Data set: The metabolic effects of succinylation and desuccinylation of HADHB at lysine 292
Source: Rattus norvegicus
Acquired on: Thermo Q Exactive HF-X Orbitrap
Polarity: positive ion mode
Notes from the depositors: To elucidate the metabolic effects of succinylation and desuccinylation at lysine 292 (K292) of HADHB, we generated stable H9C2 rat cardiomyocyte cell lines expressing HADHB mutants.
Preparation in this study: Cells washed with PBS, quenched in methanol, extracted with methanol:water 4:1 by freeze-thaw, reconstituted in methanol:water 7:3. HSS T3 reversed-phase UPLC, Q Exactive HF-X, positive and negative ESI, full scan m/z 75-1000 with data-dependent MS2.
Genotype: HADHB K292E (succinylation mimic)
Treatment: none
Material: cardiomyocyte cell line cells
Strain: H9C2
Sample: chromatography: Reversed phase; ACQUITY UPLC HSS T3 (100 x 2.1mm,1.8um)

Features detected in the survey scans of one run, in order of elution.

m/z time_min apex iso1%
120.0809 9.21 8.2e5 -
284.9720 9.22 8.9e5 -
84.0812 9.23 7.7e6 -
166.0227 9.23 1.2e6 -
684.1983 9.23 1.2e6 -
538.1629 9.23 9.6e5 -
191.9626 9.23 9.0e5 -
98.9808 9.23 7.9e5 -
142.0262 9.23 7.6e5 -
174.9806 9.23 7.2e5 -
168.1232 9.23 6.6e5 -
332.9339 9.24 2.0e6 -
247.9651 9.24 9.9e5 -
100.0399 9.26 8.2e5 -
75.0575 9.27 9.2e5 -
148.0603 9.27 8.4e5 -
149.0162 9.27 8.3e5 -
149.9885 9.27 6.3e5 -
197.0214 9.28 1.5e6 -
163.1244 9.28 8.8e5 -
367.8913 9.28 7.5e5 -
113.5186 9.28 7.5e5 -
227.0600 9.30 2.8e6 -
140.5227 9.30 8.8e5 -
292.2347 9.30 8.4e5 -
207.9940 9.30 8.2e5 -
138.9965 9.30 7.1e5 -
218.0606 9.31 8.6e5 -
277.9709 9.31 7.7e5 -
396.3321 9.31 7.5e5 -
346.9179 9.31 7.1e5 -
165.9943 9.32 3.2e6 -
115.5221 9.32 2.8e6 -
612.1817 9.32 9.5e5 -
171.9926 9.32 9.0e5 -
149.0306 9.32 7.3e5 -
610.1867 9.33 2.1e6 -
684.2078 9.33 9.5e5 -
186.0444 9.33 8.2e5 -
113.0713 9.33 7.8e5 -
